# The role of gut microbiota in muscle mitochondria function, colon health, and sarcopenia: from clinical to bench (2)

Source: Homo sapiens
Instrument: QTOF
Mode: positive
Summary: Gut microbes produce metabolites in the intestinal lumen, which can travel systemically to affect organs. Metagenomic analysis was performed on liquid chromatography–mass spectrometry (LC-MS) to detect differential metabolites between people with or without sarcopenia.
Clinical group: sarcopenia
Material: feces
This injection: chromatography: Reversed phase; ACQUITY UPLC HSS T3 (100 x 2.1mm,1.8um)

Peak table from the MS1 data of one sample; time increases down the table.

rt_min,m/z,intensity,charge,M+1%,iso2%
6.34,209.154,3.1e2,-,-,-
6.34,285.289,2.7e2,-,-,-
6.36,230.248,1.2e3,-,-,-
6.36,277.183,8.1e2,-,-,-
6.36,511.338,7.3e2,-,-,-
6.36,247.172,4.9e2,-,-,-
6.36,259.173,4.8e2,-,-,-
6.36,299.165,4.7e2,-,-,-
6.36,453.335,4.2e2,-,-,-
6.36,393.182,2.9e2,-,-,-
6.39,484.243,1.6e3,1,32,-
6.40,500.237,3.9e2,-,-,-
6.40,227.164,2.8e2,-,-,-
6.41,240.987,2.7e2,-,-,-
6.41,519.324,2.4e2,-,-,-
6.42,338.967,5.2e2,-,-,-
6.43,406.352,1.1e3,-,-,-
6.44,517.313,3.7e2,-,-,-
6.45,181.123,4.5e2,-,-,-
6.45,318.227,2.9e2,-,-,-
6.46,211.169,3.5e2,-,-,-
6.46,241.179,5.0e2,-,-,-
6.47,290.269,3.9e2,-,-,-
6.47,325.199,2.4e2,-,-,-
6.48,442.210,6.2e2,-,-,-
6.48,303.170,5.2e2,-,-,-
6.48,294.136,4.6e2,-,-,-
6.49,295.144,4.5e2,-,-,-
6.50,315.170,6.0e2,-,-,-
6.50,285.123,4.9e2,-,-,-
6.50,449.147,3.6e2,-,-,-
6.51,613.298,1.4e3,1,38,-
6.51,611.282,9.4e2,-,-,-
6.51,587.285,4.8e2,-,-,-
6.51,605.295,3.5e2,-,-,-
6.51,655.380,5.0e2,-,-,-
6.54,283.189,3.5e2,-,-,-
6.56,302.215,6.6e2,-,-,-
6.56,401.337,5.0e2,-,-,-
6.56,263.162,4.5e2,-,-,-
6.56,89.060,3.5e2,-,-,-
6.58,240.232,8.9e2,-,-,-
6.58,365.277,7.7e2,-,-,-
6.58,422.240,5.4e2,-,-,-
6.58,305.177,2.4e2,-,-,-
6.59,267.196,3.8e2,-,-,-
6.59,240.987,2.8e2,-,-,-
6.61,486.259,1.5e3,-,-,-
6.61,313.238,4.7e2,-,-,-
6.61,502.254,3.0e2,-,-,-
6.61,95.085,7.3e2,-,-,-
6.61,609.327,2.7e2,-,-,-
6.62,353.230,8.3e2,-,-,-
6.62,607.311,5.7e2,-,-,-
6.62,448.223,3.5e2,-,-,-
6.63,422.099,1.2e3,-,-,-
6.63,175.148,6.3e2,-,-,-
6.63,81.070,5.5e2,-,-,-
6.63,266.152,2.7e2,-,-,-
6.63,367.208,2.6e2,-,-,-
6.64,109.101,5.2e2,-,-,-
6.64,424.097,4.7e2,-,-,-
6.64,279.093,3.7e2,-,-,-
6.65,475.266,1.3e3,-,-,-
6.65,295.227,1.1e3,-,-,-
6.65,193.159,7.3e2,-,-,-
6.65,211.169,7.0e2,-,-,-
6.65,301.179,4.5e2,-,-,-
6.67,447.267,3.2e2,-,-,-
6.68,389.268,3.6e2,-,-,-
6.69,158.154,5.7e2,-,-,-
6.69,545.313,3.4e2,-,-,-
6.70,611.341,4.2e2,-,-,-
6.71,328.248,9.3e2,-,-,-
6.71,360.237,3.2e2,-,-,-
6.73,625.358,5.3e2,-,-,-
6.73,465.282,4.0e2,-,-,-
6.74,347.193,5.2e2,-,-,-
6.75,390.300,1.6e3,1,28,-
6.75,412.281,1.2e3,-,-,-
6.75,480.212,1.1e3,1,50,-
6.75,239.163,4.2e2,-,-,-
6.75,221.153,3.7e2,-,-,-
6.75,519.328,3.0e2,-,-,-
6.75,281.173,2.6e2,-,-,-
6.77,527.313,8.7e2,-,-,-
6.78,417.315,7.0e2,-,-,-
6.78,623.342,3.7e2,-,-,-
6.80,547.327,4.6e2,-,-,-
6.80,283.190,4.0e2,-,-,-
6.80,491.297,4.0e2,-,-,-
6.80,545.343,3.5e2,-,-,-
6.80,240.987,3.3e2,-,-,-
6.81,349.273,5.0e2,-,-,-
6.81,347.182,3.3e2,-,-,-
6.81,421.255,3.2e2,-,-,-
6.82,539.381,9.8e2,-,-,-
6.82,517.399,8.8e2,-,-,-
6.82,311.221,6.0e2,-,-,-
6.83,449.253,3.6e2,-,-,-
